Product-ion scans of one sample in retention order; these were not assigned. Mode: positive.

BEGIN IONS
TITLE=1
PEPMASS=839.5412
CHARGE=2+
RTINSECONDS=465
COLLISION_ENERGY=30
184.073 100
185.077 12
237.331 7
502.964 8
644.472 9
656.475 40
667.473 13
780.472 14
1475.434 7
END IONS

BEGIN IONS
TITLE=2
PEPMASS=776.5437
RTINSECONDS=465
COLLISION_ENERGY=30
86.096 41
109.100 9
146.982 100
184.073 66
272.918 9
288.832 9
289.731 9
571.474 25
593.453 83
594.452 11
601.518 26
607.472 14
622.506 10
717.446 27
END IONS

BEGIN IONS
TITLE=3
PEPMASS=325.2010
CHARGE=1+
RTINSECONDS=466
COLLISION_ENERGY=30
50.456 95
52.119 100
53.545 83
68.014 92
134.780 83
184.331 89
END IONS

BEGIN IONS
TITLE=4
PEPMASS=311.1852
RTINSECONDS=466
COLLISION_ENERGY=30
60.577 93
86.709 92
117.668 89
251.609 100
END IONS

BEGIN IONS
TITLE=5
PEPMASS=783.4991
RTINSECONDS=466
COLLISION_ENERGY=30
146.982 39
184.074 100
626.577 35
691.832 34
725.494 35
END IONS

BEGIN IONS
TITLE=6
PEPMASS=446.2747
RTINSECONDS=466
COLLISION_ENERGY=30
88.112 100
102.128 55
149.990 51
202.809 52
208.091 55
235.837 50
END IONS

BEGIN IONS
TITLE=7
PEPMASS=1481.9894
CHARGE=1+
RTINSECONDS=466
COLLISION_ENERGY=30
184.073 100
231.841 10
236.283 11
379.096 11
END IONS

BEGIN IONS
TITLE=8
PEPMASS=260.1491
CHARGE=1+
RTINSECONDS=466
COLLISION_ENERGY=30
66.888 88
90.124 100
119.023 89
253.003 83
END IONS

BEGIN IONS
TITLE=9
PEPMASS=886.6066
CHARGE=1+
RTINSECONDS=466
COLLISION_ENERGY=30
184.073 100
344.136 2
665.617 3
828.555 4
829.522 3
881.914 3
END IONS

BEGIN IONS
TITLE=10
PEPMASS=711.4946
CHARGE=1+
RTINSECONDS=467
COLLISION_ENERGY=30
119.086 86
126.032 100
145.130 85
419.868 83
END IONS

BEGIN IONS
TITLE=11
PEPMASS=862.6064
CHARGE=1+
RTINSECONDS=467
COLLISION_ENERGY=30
184.073 100
185.077 16
194.525 6
595.633 6
END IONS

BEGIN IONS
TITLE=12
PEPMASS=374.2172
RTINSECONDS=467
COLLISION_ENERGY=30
50.032 43
88.112 100
109.126 39
186.776 34
END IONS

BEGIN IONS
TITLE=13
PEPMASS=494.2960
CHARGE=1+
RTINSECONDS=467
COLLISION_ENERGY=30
52.751 94
57.500 92
75.829 87
79.745 100
END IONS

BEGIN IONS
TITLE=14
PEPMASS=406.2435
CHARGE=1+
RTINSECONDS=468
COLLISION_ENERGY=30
68.087 96
76.009 100
88.112 87
206.193 85
360.313 84
END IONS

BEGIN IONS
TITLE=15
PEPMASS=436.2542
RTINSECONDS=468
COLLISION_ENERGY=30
54.004 21
149.023 100
167.035 22
361.909 20
END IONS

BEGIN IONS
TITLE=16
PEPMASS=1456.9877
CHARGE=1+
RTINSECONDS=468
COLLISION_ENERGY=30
184.073 100
225.805 6
276.111 6
347.169 6
409.937 6
END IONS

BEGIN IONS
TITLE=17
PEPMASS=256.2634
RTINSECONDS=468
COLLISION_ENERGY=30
50.519 20
52.745 20
56.629 20
57.436 19
60.006 19
62.809 21
128.350 22
154.794 21
256.264 100
END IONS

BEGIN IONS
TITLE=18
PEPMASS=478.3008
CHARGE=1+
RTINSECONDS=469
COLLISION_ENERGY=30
88.112 100
245.986 35
320.934 28
344.322 28
END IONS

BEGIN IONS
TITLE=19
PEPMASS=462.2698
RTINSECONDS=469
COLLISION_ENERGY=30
63.192 55
86.710 56
88.112 100
102.127 64
126.118 57
176.682 53
219.621 76
267.520 63
END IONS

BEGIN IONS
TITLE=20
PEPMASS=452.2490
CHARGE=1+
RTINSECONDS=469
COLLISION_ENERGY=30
50.668 73
58.269 85
72.176 72
91.225 85
94.472 74
97.065 74
115.817 81
128.288 77
133.087 100
347.540 77
388.689 80
END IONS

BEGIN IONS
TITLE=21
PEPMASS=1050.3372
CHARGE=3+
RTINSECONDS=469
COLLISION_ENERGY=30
216.123 12
225.771 9
278.689 8
285.184 16
298.202 10
412.286 10
619.253 9
671.837 9
1050.344 100
END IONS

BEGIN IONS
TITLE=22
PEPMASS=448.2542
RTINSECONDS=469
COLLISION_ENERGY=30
83.966 23
88.112 100
203.850 25
256.155 25
306.819 22
END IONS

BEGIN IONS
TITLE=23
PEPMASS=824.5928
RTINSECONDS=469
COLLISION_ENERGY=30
93.955 3
184.073 100
419.051 3
435.677 3
586.708 3
END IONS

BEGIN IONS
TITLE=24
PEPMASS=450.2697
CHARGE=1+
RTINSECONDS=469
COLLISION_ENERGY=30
55.478 54
62.813 44
66.709 50
88.112 100
111.081 56
184.133 45
217.612 39
END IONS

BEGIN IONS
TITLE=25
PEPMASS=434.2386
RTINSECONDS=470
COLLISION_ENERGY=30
80.869 81
88.112 100
123.080 91
394.870 86
END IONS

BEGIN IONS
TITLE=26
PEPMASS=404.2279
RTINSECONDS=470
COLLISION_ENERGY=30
56.008 44
64.884 46
69.884 46
88.112 100
226.050 39
END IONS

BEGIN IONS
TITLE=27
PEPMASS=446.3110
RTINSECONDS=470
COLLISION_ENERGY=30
59.691 34
82.394 31
88.112 100
328.834 33
END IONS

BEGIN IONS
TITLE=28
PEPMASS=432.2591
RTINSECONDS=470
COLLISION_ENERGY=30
58.368 29
69.524 32
77.697 37
79.430 37
82.317 37
88.112 100
114.634 31
122.962 37
178.375 32
372.086 34
END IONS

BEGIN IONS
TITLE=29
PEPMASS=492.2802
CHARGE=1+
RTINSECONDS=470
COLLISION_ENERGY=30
62.929 65
87.084 62
88.112 100
365.762 68
369.754 62
END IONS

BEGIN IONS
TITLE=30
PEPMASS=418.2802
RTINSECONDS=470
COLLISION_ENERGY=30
53.046 51
88.112 100
93.882 48
93.913 53
110.871 56
188.066 55
END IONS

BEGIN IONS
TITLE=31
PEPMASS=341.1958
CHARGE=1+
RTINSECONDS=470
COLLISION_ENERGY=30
50.532 89
52.036 80
60.499 100
66.710 81
92.602 87
97.064 98
125.341 90
END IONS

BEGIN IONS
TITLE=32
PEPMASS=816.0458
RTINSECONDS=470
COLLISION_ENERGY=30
86.096 6
125.000 2
146.981 3
184.073 100
END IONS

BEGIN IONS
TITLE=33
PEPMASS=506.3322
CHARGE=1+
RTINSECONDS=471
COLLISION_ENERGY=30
78.013 46
88.112 100
91.962 51
119.947 47
123.080 54
END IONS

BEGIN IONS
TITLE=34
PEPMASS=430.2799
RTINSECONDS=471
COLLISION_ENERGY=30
59.987 85
92.961 78
102.128 100
137.087 98
END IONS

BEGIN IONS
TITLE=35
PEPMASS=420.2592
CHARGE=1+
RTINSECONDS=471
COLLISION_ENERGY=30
182.802 95
188.990 97
244.275 98
391.737 100
END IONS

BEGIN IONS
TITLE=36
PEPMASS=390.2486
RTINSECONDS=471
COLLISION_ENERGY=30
54.834 12
68.735 10
88.112 19
93.434 12
149.023 100
167.034 17
END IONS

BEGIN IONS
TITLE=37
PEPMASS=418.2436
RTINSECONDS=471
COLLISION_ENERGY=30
53.024 91
60.341 85
61.602 91
88.112 100
96.783 76
104.241 81
109.259 76
END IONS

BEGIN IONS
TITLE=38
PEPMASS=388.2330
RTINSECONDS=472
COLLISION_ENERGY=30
88.112 100
93.510 30
291.061 25
END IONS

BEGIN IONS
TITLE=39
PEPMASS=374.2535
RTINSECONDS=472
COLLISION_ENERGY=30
74.096 69
88.112 100
103.005 73
264.247 66
END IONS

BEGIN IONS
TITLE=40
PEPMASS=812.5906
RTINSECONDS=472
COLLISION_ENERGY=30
86.096 4
144.140 3
184.073 100
339.289 4
623.501 6
END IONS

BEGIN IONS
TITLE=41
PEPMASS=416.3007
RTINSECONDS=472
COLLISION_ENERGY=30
54.187 96
76.909 86
142.588 82
250.705 100
END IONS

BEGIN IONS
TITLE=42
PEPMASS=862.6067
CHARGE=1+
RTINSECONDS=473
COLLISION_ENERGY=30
184.073 100
804.553 5
END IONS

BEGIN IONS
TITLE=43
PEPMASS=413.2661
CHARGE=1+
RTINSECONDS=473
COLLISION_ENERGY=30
50.988 27
191.993 32
223.880 33
301.143 34
413.269 100
END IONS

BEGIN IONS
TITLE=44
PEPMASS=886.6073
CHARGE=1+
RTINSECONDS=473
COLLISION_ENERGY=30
179.031 14
184.073 100
502.333 22
524.323 13
END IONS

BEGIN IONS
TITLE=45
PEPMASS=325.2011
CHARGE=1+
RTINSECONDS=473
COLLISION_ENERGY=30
51.579 96
66.920 84
73.120 100
292.269 83
294.172 90
END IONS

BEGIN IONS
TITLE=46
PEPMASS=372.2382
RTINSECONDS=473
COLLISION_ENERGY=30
52.255 47
57.246 51
65.250 49
70.205 50
86.058 46
86.917 44
88.112 100
123.800 50
END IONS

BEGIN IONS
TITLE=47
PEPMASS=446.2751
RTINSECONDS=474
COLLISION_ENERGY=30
88.112 100
126.031 64
182.144 70
219.961 64
358.120 66
399.749 65
END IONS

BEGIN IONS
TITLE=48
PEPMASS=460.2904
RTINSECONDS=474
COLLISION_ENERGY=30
65.098 58
88.112 69
159.065 100
383.312 88
400.353 90
END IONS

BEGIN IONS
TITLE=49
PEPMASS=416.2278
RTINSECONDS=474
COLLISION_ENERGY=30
87.739 65
88.112 100
104.173 74
END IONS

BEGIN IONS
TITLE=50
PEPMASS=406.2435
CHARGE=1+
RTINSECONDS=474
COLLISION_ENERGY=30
63.403 100
65.522 100
96.193 98
END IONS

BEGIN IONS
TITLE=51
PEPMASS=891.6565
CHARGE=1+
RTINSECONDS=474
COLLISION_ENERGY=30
134.695 32
184.074 100
186.474 30
END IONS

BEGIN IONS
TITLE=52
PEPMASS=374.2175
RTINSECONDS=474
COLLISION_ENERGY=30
71.065 95
78.093 100
116.071 87
164.102 89
END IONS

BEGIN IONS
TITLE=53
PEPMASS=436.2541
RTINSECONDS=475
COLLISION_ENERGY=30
98.985 66
138.099 62
149.024 100
153.981 59
165.986 69
322.820 68
END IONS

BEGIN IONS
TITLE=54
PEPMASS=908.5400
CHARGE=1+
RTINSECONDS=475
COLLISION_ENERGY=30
104.071 11
146.982 57
184.073 32
359.832 13
621.494 16
643.469 100
767.467 49
826.539 45
END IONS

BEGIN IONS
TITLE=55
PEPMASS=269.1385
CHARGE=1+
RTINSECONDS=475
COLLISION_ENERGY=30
109.101 100
121.101 85
244.200 67
261.536 71
END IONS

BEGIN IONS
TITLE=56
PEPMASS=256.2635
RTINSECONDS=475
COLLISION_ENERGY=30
68.561 18
84.808 14
87.415 16
121.018 17
140.686 19
170.978 17
256.262 100
END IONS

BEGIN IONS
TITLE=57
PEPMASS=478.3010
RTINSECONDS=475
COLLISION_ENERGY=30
66.050 52
88.112 100
198.765 50
361.288 51
END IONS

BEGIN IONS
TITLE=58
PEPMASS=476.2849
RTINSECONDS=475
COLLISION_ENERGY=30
53.228 92
69.592 91
94.322 100
105.821 94
158.697 100
236.046 80
351.471 79
END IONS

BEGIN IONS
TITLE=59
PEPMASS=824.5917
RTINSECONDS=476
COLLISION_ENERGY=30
173.131 4
184.073 100
341.181 6
386.776 5
502.330 15
524.318 7
525.318 6
END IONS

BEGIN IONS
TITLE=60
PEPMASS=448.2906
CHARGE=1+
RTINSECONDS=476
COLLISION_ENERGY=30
52.520 70
68.778 86
74.893 100
113.678 86
131.418 90
190.243 89
END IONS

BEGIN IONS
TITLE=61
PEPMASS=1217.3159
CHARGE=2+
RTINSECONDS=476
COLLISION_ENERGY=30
184.073 100
185.076 6
198.089 5
252.607 3
502.331 15
524.317 8
643.470 25
644.475 11
767.462 19
768.466 5
804.553 9
805.561 6
826.534 23
827.544 9
1109.927 4
2256.292 4
END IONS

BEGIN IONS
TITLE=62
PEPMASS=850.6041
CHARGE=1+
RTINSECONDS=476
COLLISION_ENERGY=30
146.982 23
184.073 100
379.929 18
667.465 37
767.466 16
791.461 24
797.783 18
805.861 17
END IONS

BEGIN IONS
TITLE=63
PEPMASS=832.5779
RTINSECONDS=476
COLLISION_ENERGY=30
125.000 3
184.073 100
185.077 20
186.078 6
502.329 2
END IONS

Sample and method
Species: Caenorhabditis elegans
Acquired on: Thermo Orbitrap ID-X Tribrid
Study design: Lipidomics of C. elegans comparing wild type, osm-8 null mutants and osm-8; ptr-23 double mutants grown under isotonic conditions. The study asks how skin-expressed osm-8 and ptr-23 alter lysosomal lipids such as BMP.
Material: whole worms (day 1 adults)
Genotype: wild type
Time: day 1 adult
Method: positive mode lipidomics, C18
Medium: NGM plates with OP50, 51 mM NaCl
Title: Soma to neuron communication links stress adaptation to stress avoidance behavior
